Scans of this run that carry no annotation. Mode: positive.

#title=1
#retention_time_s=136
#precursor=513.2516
mass/charge  INTENSITY
86.033  484
127.063  726
129.080  521
143.060  599
143.096  567
155.062  883
171.057  725
343.157  999
343.659  529
428.196  758
END

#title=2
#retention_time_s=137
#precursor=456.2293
mass/charge  INTENSITY
70.036  381
86.033  461
127.064  670
129.080  490
143.061  530
143.097  579
155.061  678
171.058  999
189.070  683
286.131  802
END

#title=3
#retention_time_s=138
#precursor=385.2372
mass/charge  INTENSITY
70.036  122
86.070  296
116.047  520
120.057  94
127.063  129
143.096  182
155.061  89
173.073  999
185.147  230
270.131  90
END

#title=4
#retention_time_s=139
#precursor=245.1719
mass/charge  INTENSITY
69.040  53
70.036  186
84.017  94
84.054  82
86.069  999
87.074  52
98.035  65
110.045  77
120.057  290
154.052  139
END

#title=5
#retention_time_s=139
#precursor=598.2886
mass/charge  INTENSITY
127.064  484
143.096  360
155.062  621
171.057  600
189.069  497
244.115  564
428.196  795
428.697  429
513.233  999
513.734  611
END

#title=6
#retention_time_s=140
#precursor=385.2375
mass/charge  INTENSITY
70.036  119
72.052  86
86.070  233
116.047  642
127.064  129
129.080  90
173.073  999
174.076  87
185.147  312
213.145  86
END

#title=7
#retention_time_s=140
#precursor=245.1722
mass/charge  INTENSITY
70.037  220
84.017  81
84.053  119
86.069  999
110.048  84
120.058  442
129.079  81
154.053  197
181.077  67
195.095  65
END

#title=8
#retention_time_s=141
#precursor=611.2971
mass/charge  INTENSITY
70.036  297
127.064  893
129.080  210
155.061  999
171.057  476
189.069  451
268.118  237
286.128  819
343.151  220
611.304  378
END

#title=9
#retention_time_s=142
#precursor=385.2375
mass/charge  INTENSITY
70.037  110
72.052  98
86.070  195
116.047  688
127.064  104
155.061  71
173.073  999
174.076  69
185.147  314
213.144  69
END

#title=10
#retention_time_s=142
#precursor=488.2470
mass/charge  INTENSITY
70.036  445
86.033  331
120.057  684
127.064  545
147.056  477
155.062  395
171.058  557
217.118  419
244.116  999
341.173  676
END

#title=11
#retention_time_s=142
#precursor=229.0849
mass/charge  INTENSITY
70.037  73
84.018  44
115.031  48
125.048  518
153.083  100
181.079  999
182.082  70
183.074  540
END

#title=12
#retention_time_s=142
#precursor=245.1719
mass/charge  INTENSITY
70.037  307
84.016  219
84.053  188
86.070  999
103.029  126
110.047  222
120.057  828
129.080  124
154.053  280
172.094  140
END

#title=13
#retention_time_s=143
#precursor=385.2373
mass/charge  INTENSITY
70.036  109
72.052  84
86.070  210
116.047  705
120.057  49
127.064  90
173.073  999
174.077  72
185.147  261
213.144  73
END

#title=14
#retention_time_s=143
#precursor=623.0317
mass/charge  INTENSITY
357.169  175
393.964  221
413.970  149
454.225  530
455.983  194
475.990  228
477.986  373
540.004  999
558.015  314
623.032  941
END

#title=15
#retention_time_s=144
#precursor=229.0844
mass/charge  INTENSITY
115.030  85
125.048  143
142.044  47
181.079  346
183.073  999
184.077  77
229.081  49
END

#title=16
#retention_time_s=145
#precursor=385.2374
mass/charge  INTENSITY
70.036  102
72.052  135
86.070  269
116.047  783
127.064  87
155.062  63
173.074  999
174.077  83
185.147  300
213.144  72
END

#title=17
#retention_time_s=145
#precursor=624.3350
mass/charge  INTENSITY
454.225  108
477.986  49
540.004  130
558.015  41
622.029  999
END

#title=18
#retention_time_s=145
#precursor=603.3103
mass/charge  INTENSITY
127.064  73
136.054  101
147.055  153
169.115  127
197.112  184
233.114  79
244.115  999
245.118  149
407.187  81
603.312  190
END

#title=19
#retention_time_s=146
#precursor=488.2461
mass/charge  INTENSITY
70.036  511
86.033  435
120.058  593
127.064  648
155.061  521
171.058  657
217.118  438
244.116  999
245.116  383
341.173  658
END

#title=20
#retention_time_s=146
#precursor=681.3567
mass/charge  INTENSITY
127.064  199
155.062  280
171.057  212
226.104  258
244.116  233
268.117  152
414.193  310
511.247  999
512.250  271
681.356  295
END

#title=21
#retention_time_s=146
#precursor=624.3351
mass/charge  INTENSITY
187.090  43
357.169  56
454.225  142
455.228  41
477.986  54
540.004  141
558.015  46
622.028  999
END

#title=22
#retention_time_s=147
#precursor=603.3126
mass/charge  INTENSITY
70.036  68
136.054  90
147.056  170
169.115  137
197.112  191
233.114  81
244.115  999
245.118  152
407.186  91
603.312  181
END

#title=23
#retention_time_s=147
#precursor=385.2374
mass/charge  INTENSITY
70.036  172
86.070  262
110.046  131
116.047  663
127.064  218
129.080  137
155.061  125
173.073  999
185.148  273
213.143  117
END

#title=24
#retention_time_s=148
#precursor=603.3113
mass/charge  INTENSITY
127.064  112
136.054  112
147.056  185
155.061  130
169.115  149
171.058  120
197.112  204
244.116  999
245.118  135
603.312  162
END

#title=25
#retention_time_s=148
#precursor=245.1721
mass/charge  INTENSITY
70.036  107
84.017  59
84.053  69
86.070  999
103.030  41
110.046  55
120.058  208
132.079  61
154.052  115
227.067  42
END

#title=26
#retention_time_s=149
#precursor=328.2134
mass/charge  INTENSITY
70.036  313
72.052  54
86.070  70
120.058  100
129.080  78
136.055  82
169.115  80
183.130  64
229.140  999
230.143  73
END

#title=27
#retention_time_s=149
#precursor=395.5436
mass/charge  INTENSITY
70.036  542
86.033  588
86.070  621
115.063  410
120.058  525
129.080  539
143.059  404
143.097  999
171.058  590
171.131  488
END

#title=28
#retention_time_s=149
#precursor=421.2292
mass/charge  INTENSITY
70.036  598
86.069  766
120.057  519
129.080  999
143.097  528
155.061  576
157.113  564
171.057  707
171.131  747
175.100  551
END

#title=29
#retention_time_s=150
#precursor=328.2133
mass/charge  INTENSITY
70.036  360
72.053  58
120.057  76
129.080  53
136.054  55
169.114  102
183.133  47
229.140  999
230.143  84
END

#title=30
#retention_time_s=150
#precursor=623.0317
mass/charge  INTENSITY
331.945  124
393.964  230
413.971  142
415.967  137
455.982  223
475.990  224
477.985  406
540.004  999
558.015  336
623.032  941
END

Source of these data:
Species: Bacillus sp.
MS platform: impact HD
Preparation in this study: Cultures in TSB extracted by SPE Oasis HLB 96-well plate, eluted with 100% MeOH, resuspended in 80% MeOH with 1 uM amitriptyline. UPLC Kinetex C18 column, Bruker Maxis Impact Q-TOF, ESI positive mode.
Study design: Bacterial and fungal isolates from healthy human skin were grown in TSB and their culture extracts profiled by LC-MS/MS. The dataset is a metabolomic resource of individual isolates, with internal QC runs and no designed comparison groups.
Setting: human skin isolate
Material: culture extract of skin isolate
Medium: TSB
Extract: SPE HLB, 100% MeOH elution
Dataset: Human Skin Microbiome Isolates
